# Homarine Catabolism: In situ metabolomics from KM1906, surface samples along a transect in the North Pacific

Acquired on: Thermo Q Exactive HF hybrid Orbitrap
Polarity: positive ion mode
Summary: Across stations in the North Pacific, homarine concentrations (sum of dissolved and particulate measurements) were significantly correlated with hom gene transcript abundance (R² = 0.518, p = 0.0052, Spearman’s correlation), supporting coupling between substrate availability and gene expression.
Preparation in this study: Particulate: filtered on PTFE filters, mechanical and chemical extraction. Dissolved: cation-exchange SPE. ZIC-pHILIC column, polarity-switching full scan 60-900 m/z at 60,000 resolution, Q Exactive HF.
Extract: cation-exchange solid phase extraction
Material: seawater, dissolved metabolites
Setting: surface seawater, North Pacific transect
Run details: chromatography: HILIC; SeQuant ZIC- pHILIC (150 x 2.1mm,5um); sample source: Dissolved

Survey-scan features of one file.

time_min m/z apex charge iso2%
12.88 250.892 1.7e4 - -
12.88 357.881 1.6e4 - -
12.88 88.088 1.5e4 - -
12.89 100.040 1.6e4 - -
12.91 279.903 2.7e4 - -
12.91 314.887 2.6e4 - -
12.91 274.937 1.7e4 - -
12.93 398.914 1.8e4 - -
12.93 381.298 1.6e4 - -
12.93 73.077 1.5e4 - -
12.94 106.972 3.2e4 - -
12.94 124.051 2.2e4 - -
12.96 315.921 4.4e4 - -
12.96 333.056 2.7e4 - -
12.97 280.900 4.1e4 - -
12.97 452.881 3.1e4 - -
12.97 322.868 2.1e4 - -
12.97 334.090 2.1e4 - -
12.97 258.917 1.6e4 - -
12.99 356.881 8.0e4 - -
12.99 274.894 3.7e4 - -
12.99 220.932 1.6e4 - -
12.99 117.139 1.5e4 - -
13.00 268.894 5.4e4 - -
13.00 136.950 4.8e4 - -
13.00 124.042 2.3e4 - -
13.00 212.936 2.1e4 - -
13.00 380.859 2.0e4 - -
13.00 289.249 1.5e4 - -
13.00 130.958 1.5e4 - -
13.02 108.081 2.1e4 - -
13.02 179.011 1.9e4 - -
13.02 343.154 1.6e4 - -
13.03 274.910 4.3e4 - -
13.03 278.995 1.9e4 - -
13.03 399.028 1.6e4 - -
13.03 356.280 1.5e4 - -
13.07 197.009 1.8e4 - -
13.07 115.076 1.7e4 - -
13.07 158.118 1.6e4 - -
13.08 124.042 3.1e4 - -
13.08 308.886 1.5e4 - -
13.08 364.867 1.5e4 - -
13.10 211.097 1.5e4 - -
13.11 188.128 2.0e4 - -
13.13 77.039 3.0e4 - -
13.13 315.987 1.5e4 - -
13.14 375.888 2.0e4 - -
13.14 383.877 1.9e4 - -
13.14 258.917 1.8e4 - -
13.16 304.900 3.6e4 - -
13.16 198.950 2.3e4 - -
13.16 556.843 1.9e4 - -
13.16 351.938 1.8e4 - -
13.16 323.910 1.7e4 - -
13.16 76.076 1.6e4 - -
13.17 240.919 6.8e4 - -
13.17 186.944 5.3e4 - -
13.17 402.884 3.6e4 - -
13.17 378.863 3.5e4 - -
13.17 212.033 2.0e4 - -
13.17 184.920 1.8e4 - -
13.19 478.866 6.3e4 - -
13.19 401.888 5.5e4 - -
13.19 473.898 1.9e4 - -
13.19 156.077 1.6e4 - -
13.19 404.859 1.6e4 - -
13.19 352.910 1.6e4 - -
13.21 382.877 5.4e4 - -
13.21 422.870 4.8e4 - -
13.21 397.916 3.6e4 - -
13.21 552.872 2.5e4 - -
13.21 475.894 2.3e4 - -
13.21 227.284 1.8e4 - -
13.21 340.349 1.6e4 - -
13.21 191.988 1.5e4 - -
13.21 218.896 1.5e4 - -
13.22 230.248 2.1e4 - -
13.24 303.903 1.6e4 - -
13.24 248.164 1.5e4 - -
13.25 124.041 2.7e4 - -
13.25 480.862 2.0e4 - -
13.25 620.781 1.6e4 - -
13.27 226.937 1.9e4 - -
13.27 380.900 1.7e4 - -
13.27 92.071 1.6e4 - -
13.27 107.061 1.5e4 - -
13.28 353.936 1.8e4 - -
13.28 476.892 1.6e4 - -
13.28 102.067 1.6e4 - -
13.28 477.870 1.5e4 - -
13.30 502.881 2.1e4 - -
13.30 299.943 2.1e4 - -
13.33 202.934 2.6e4 - -
13.33 130.958 1.6e4 - -
13.35 60.058 4.1e4 - -
13.35 179.064 1.6e4 - -
13.35 202.144 1.5e4 - -
13.36 140.144 1.5e4 - -
13.36 99.067 1.5e4 - -
13.38 338.870 2.5e4 - -
13.38 115.076 1.5e4 - -
13.38 97.051 1.5e4 - -
13.38 127.076 1.5e4 - -
13.38 230.175 1.5e4 - -
13.41 222.965 3.5e4 - -
13.41 212.212 2.3e4 - -
13.41 304.937 1.6e4 - -
13.42 124.051 1.9e4 - -
13.42 375.038 1.7e4 - -
13.44 246.965 2.2e4 - -
13.44 315.301 1.9e4 - -
13.44 125.082 1.5e4 - -
13.44 140.126 1.5e4 - -
13.46 77.039 3.2e4 - -
13.46 296.918 2.9e4 - -
13.47 195.122 1.9e4 - -
13.47 183.102 1.5e4 - -
13.49 200.983 4.7e4 - -
13.49 244.947 2.3e4 - -
13.49 392.961 2.0e4 - -
13.49 89.035 1.6e4 - -
13.50 322.910 7.4e4 - -
13.50 78.956 3.8e4 - -
13.50 210.197 2.2e4 - -
13.50 171.960 1.7e4 - -
13.50 188.128 1.6e4 - -
13.52 218.009 2.0e4 - -
13.52 100.040 1.6e4 - -
13.53 329.280 1.5e4 - -
13.56 60.058 3.9e4 - -
13.56 208.935 1.8e4 - -
13.56 363.002 1.6e4 - -
13.56 155.118 1.5e4 - -
13.58 547.916 1.6e4 - -
13.58 72.045 1.5e4 - -
13.59 120.973 4.6e4 - -
13.59 395.920 3.4e4 - -
13.59 398.914 2.9e4 - -
13.59 321.914 2.3e4 - -
13.59 131.163 2.0e4 - -
13.59 404.859 1.9e4 - -
13.59 143.011 1.6e4 - -
13.59 556.843 1.6e4 - -
13.59 289.249 1.6e4 - -
13.59 506.853 1.6e4 - -
13.59 211.097 1.6e4 - -
13.59 582.839 1.5e4 - -
13.59 212.165 1.5e4 - -
13.61 399.891 5.7e4 - -
13.61 457.880 2.8e4 - -
13.61 124.051 2.7e4 - -
13.61 124.041 2.6e4 - -
13.61 479.864 2.5e4 - -
13.61 344.893 2.1e4 - -
13.61 473.898 2.0e4 - -
13.61 288.290 1.7e4 - -
13.61 110.061 1.7e4 - -
13.63 184.920 1.7e4 - -
13.64 314.887 1.6e4 - -
13.66 416.374 1.9e4 - -
13.69 469.939 4.4e4 - -
13.69 440.907 1.7e4 - -
13.69 172.097 1.6e4 - -
13.70 358.878 1.6e4 - -
13.72 163.033 1.8e4 - -
13.74 220.926 3.5e4 - -
13.74 250.892 1.9e4 - -
13.74 502.881 1.7e4 - -
13.74 362.929 1.6e4 - -
13.75 375.038 1.5e4 - -
13.77 313.984 1.7e4 - -
13.77 411.057 1.7e4 - -
13.78 381.881 1.5e4 - -
13.80 124.041 2.4e4 - -
13.81 375.938 2.5e4 - -
13.81 380.859 1.7e4 - -
13.81 92.071 1.5e4 - -
13.83 379.902 1.5e4 - -
13.88 124.041 2.0e4 - -
13.88 194.988 2.0e4 - -
13.89 142.948 4.9e4 - -
13.89 244.933 2.4e4 - -
13.92 329.280 1.7e4 - -
13.94 308.939 4.0e4 - -
13.94 364.028 3.7e4 - -
13.94 309.974 2.9e4 - -
13.94 542.915 2.3e4 - -
13.95 247.968 2.5e4 - -
13.95 262.939 2.3e4 - -
13.95 288.290 1.7e4 - -
13.95 642.875 1.6e4 - -
13.97 153.077 1.7e4 - -
13.97 252.145 1.5e4 - -
13.98 286.958 3.9e4 - -
13.98 318.939 3.4e4 - -
13.98 270.041 3.3e4 - -
13.98 387.939 2.7e4 - -
13.98 364.935 2.3e4 - -
13.98 362.994 1.7e4 - -
